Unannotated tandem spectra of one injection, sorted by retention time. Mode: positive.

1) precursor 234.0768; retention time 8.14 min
strong (>30%): 234.0779 144.9937
medium (5-30%): 112.0739
weak (<5%): 88.0223 102.0921 82.9429 103.9907

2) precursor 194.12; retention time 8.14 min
strong (>30%): 194.1182
medium (5-30%): 135.0447 89.0606 58.0663 149.0607
weak (<5%): 133.0860

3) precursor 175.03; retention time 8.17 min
strong (>30%): 175.0276 157.0168 129.1053
medium (5-30%): 129.0220 98.9851
weak (<5%): 128.1018 88.0227 140.0799 150.1037 124.0539 139.9510 50.0720

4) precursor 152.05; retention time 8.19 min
strong (>30%): 152.0478
medium (5-30%): 59.0741 58.0662
weak (<5%): 107.0497 134.0599 143.0556 86.9180 67.0909 50.0255

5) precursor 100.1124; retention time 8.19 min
strong (>30%): 83.0864 55.0554
medium (5-30%): 100.1129 59.0615
weak (<5%): 84.0898

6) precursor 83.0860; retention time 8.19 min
strong (>30%): 55.0554
medium (5-30%): 83.0864 53.0033
weak (<5%): 53.0396

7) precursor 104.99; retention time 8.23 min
strong (>30%): 73.0658 55.0553 88.0766
medium (5-30%): 58.0662 70.0663 53.0396 53.0361 61.9099

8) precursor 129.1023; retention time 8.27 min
strong (>30%): 129.1031 84.0817
medium (5-30%): 112.0763 111.0921
weak (<5%): 98.0720 111.0815 83.0612 59.0612 85.0849 112.1003 57.0709 55.0553 71.0503 84.0453 88.0766 86.0609 62.9828 68.0506 57.0458 72.0816 59.9181 95.9788

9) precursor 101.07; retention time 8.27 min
strong (>30%): 83.0865 59.0615 55.0554
medium (5-30%): 84.0898 101.0718 56.0586 74.0975
weak (<5%): 60.0455 58.0661 72.0455 74.0610

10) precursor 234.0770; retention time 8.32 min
strong (>30%): 144.9934 234.0774
medium (5-30%): 112.0740
weak (<5%): 186.1127 134.9681 75.1004 126.9937 73.9589 53.0323

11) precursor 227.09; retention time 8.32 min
strong (>30%): 60.0455
medium (5-30%): 227.0867 90.0558 167.0545
weak (<5%): 107.0499 61.0488 190.0868 112.0489 208.0968 72.0453 56.0506

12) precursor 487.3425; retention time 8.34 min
strong (>30%): 487.3433
medium (5-30%): 469.3347 451.3203 245.1539 315.2318
weak (<5%): 95.0863 307.2280 203.1434 205.1597 119.0862 231.1389 165.0032 107.0859 308.2307 109.1019 249.1854 348.2542 395.8799 100.0695 70.0323 69.9511

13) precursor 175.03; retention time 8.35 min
strong (>30%): 175.0275 157.0170
medium (5-30%): 129.1052 129.0220 98.9848
weak (<5%): 97.0291 156.0660

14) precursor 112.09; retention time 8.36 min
strong (>30%): 95.0612 70.0661
medium (5-30%): 69.0709
weak (<5%): 112.0876 96.0645 69.0345

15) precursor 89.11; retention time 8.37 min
strong (>30%): 72.0818
medium (5-30%): 70.0662 72.0455
weak (<5%): 71.0694

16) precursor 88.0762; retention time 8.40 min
strong (>30%): 88.0766
medium (5-30%): 70.0662 72.0818
weak (<5%): 72.0454

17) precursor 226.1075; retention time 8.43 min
strong (>30%): 60.0455
medium (5-30%): 226.1081 167.0545 90.0558
weak (<5%): 107.0498 56.0506 147.0445 72.0453 190.0864 112.0490

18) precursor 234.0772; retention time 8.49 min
strong (>30%): 144.9935 234.0769
medium (5-30%): 112.0741
weak (<5%): 193.1314

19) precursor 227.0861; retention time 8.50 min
strong (>30%): 60.0455 227.0873
medium (5-30%): 167.0544 114.9620 90.0558 112.0488
weak (<5%): 61.0489 107.0498 138.0285 62.9828

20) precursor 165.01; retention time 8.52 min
strong (>30%): 142.0355 119.0196
medium (5-30%): 160.0462 165.0139 137.0300 124.0248 62.9828 101.0094 143.0371

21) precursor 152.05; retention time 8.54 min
strong (>30%): 152.0478
medium (5-30%): 59.0740 58.0662 134.0605
weak (<5%): 59.0766 71.9448 55.8950

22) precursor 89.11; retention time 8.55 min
strong (>30%): 72.0818
medium (5-30%): 70.0662 72.0454
weak (<5%): 71.0695 55.0553 73.0657 73.0851

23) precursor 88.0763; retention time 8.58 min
strong (>30%): 88.0766
medium (5-30%): 70.0662 72.0818
weak (<5%): 72.0453

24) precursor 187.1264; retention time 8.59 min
strong (>30%): 88.0224 187.1268 104.9930
medium (5-30%): 83.0864 143.0083 62.9827 142.0692 146.0608 105.0488
weak (<5%): 169.0609

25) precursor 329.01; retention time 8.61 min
strong (>30%): 98.9850
medium (5-30%): 174.9927 104.9931 176.9901 247.0044 252.9979
weak (<5%): 251.0006 129.9206

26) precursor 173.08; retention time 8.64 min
strong (>30%): 173.0793
medium (5-30%): 70.0661 156.0654 89.0718 112.0877 155.0708
weak (<5%): 128.1079

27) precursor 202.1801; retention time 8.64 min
strong (>30%): 202.1810
medium (5-30%): 102.0921 179.9795 62.0612
weak (<5%): 177.9811 157.0498 161.9680 158.9566 178.9829 145.0891 137.1474 105.0202 154.0333

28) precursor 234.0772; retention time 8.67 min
strong (>30%): 144.9935 234.0774 112.0740

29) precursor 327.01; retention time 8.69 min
strong (>30%): 98.9849 174.9926
medium (5-30%): 251.0006
weak (<5%): 105.0322 206.0931 159.0147 102.8674 82.9459

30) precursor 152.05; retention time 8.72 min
strong (>30%): 152.0477
medium (5-30%): 59.0741 58.0661
weak (<5%): 135.0557 134.0601 53.9144 62.9469

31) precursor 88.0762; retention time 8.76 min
strong (>30%): 88.0765
medium (5-30%): 70.0661 72.0817
weak (<5%): 72.0453

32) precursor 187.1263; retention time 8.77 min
strong (>30%): 88.0224 187.1266 104.9930
medium (5-30%): 83.0864
weak (<5%): 142.0690 105.0487 143.0078

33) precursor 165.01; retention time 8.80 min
strong (>30%): 142.0354 119.0195 88.1067 148.1273
medium (5-30%): 160.0459 137.0300 124.0248 143.0367 62.9828 120.1027 101.0088
weak (<5%): 120.0205 102.0918

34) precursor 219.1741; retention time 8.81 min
strong (>30%): 219.1751
weak (<5%): 203.1440 200.1652 113.8430 56.9720

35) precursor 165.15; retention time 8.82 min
strong (>30%): 142.0354 88.1068 148.1274 119.0195
medium (5-30%): 160.0459 137.0299 143.0372 124.0248 165.1532 101.0091 120.1021
weak (<5%): 62.9828 102.0922

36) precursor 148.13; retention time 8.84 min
strong (>30%): 88.1068 148.1275 121.0291
medium (5-30%): 65.0396
weak (<5%): 102.0918 93.0342 123.9649 89.1101 105.0343 98.0370

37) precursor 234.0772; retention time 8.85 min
strong (>30%): 144.9935 234.0775 112.0740
weak (<5%): 71.0151 163.0038 100.0921

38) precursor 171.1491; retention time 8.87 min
strong (>30%): 171.1498 89.0718
medium (5-30%): 72.0454 83.0866
weak (<5%): 125.1079 114.9624 55.0553

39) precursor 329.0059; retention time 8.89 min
strong (>30%): 98.9850
medium (5-30%): 104.9931 174.9929 247.0057 176.9898 252.9984
weak (<5%): 251.0011 212.8456 271.2842

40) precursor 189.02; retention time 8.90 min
strong (>30%): 149.0238 189.0198 125.0217
medium (5-30%): 88.0226 90.0184 104.0121 118.0506 95.0184 126.1414
weak (<5%): 121.0140 81.9822

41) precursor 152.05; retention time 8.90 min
strong (>30%): 152.0478
medium (5-30%): 59.0740 58.0662
weak (<5%): 134.0608 81.0707 53.9334

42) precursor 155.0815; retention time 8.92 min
strong (>30%): 137.0715 95.0612 155.0819
medium (5-30%): 149.9721
weak (<5%): 131.9618 109.0768 138.0753 117.1182 106.0072 68.9903 58.0663

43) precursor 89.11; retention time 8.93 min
strong (>30%): 72.0818
medium (5-30%): 70.0661 72.0454
weak (<5%): 71.0696 73.0852

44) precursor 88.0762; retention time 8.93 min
strong (>30%): 88.0766 70.0662
medium (5-30%): 72.0818
weak (<5%): 72.0454 68.0504

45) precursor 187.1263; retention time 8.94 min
strong (>30%): 88.0225 187.1267 104.9931
medium (5-30%): 83.0865
weak (<5%): 130.9386 105.0487 142.0686

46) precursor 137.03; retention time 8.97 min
strong (>30%): 73.0294 55.0190 65.0067 119.0167
medium (5-30%): 137.0263
weak (<5%): 81.0455

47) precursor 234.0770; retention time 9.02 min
strong (>30%): 144.9935 234.0776
medium (5-30%): 112.0739
weak (<5%): 148.9502 89.8647

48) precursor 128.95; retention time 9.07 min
strong (>30%): 128.9539
medium (5-30%): 62.9827 70.0661 55.0554 101.0606
weak (<5%): 59.9324

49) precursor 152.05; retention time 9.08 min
strong (>30%): 152.0477
medium (5-30%): 59.0740 58.0661 134.0605
weak (<5%): 93.8870 53.9376

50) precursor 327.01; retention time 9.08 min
strong (>30%): 98.9850 174.9931
medium (5-30%): 251.0004
weak (<5%): 191.1333 150.0581 214.9761

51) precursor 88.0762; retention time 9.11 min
strong (>30%): 88.0765
medium (5-30%): 70.0661 72.0818
weak (<5%): 72.0454

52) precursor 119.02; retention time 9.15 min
strong (>30%): 55.0189
medium (5-30%): 59.0740 58.0662 60.0455 119.0168
weak (<5%): 91.0550 72.0817 100.1129 74.0610 84.1188 102.0924

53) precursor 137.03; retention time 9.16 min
strong (>30%): 73.0294 55.0190 65.0066 119.0169
medium (5-30%): 120.0450 119.0244
weak (<5%): 96.0404 79.0548

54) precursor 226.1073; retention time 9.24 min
strong (>30%): 60.0454 226.1085
medium (5-30%): 90.0557
weak (<5%): 114.9622 107.0503 147.0447 72.0452 62.9829 107.0002 56.0507 59.9955 80.0769 54.9957 50.9294

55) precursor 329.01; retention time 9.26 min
strong (>30%): 98.9849 174.9922
medium (5-30%): 176.9899 252.9985 247.0040 104.9929 329.0060
weak (<5%): 166.0728 282.9627 251.0016 90.0135 212.8439 177.9141

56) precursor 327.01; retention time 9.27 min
strong (>30%): 98.9850 174.9928
medium (5-30%): 251.0005 166.0732
weak (<5%): 269.2003 250.0574

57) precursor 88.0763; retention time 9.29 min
strong (>30%): 88.0765
medium (5-30%): 70.0661 72.0817
weak (<5%): 72.0453 71.0694

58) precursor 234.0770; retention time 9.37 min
strong (>30%): 144.9935 234.0776
medium (5-30%): 112.0740
weak (<5%): 179.1070 212.8560 88.0222

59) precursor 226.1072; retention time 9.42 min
strong (>30%): 60.0455
medium (5-30%): 226.1079 90.0557 114.9619

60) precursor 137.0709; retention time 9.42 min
strong (>30%): 137.0714
medium (5-30%): 95.0612 120.0449

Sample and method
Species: Rhodospirillales_bacterium
MS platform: Q Exactive
Study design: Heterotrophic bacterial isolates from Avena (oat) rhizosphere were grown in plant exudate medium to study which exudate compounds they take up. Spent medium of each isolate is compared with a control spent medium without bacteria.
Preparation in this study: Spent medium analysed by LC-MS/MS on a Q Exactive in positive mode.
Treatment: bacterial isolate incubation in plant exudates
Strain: URHD0017
Material: spent medium
Method: Q Exactive, positive mode, LC-MS/MS
Study: Avena isolates exudates uptake
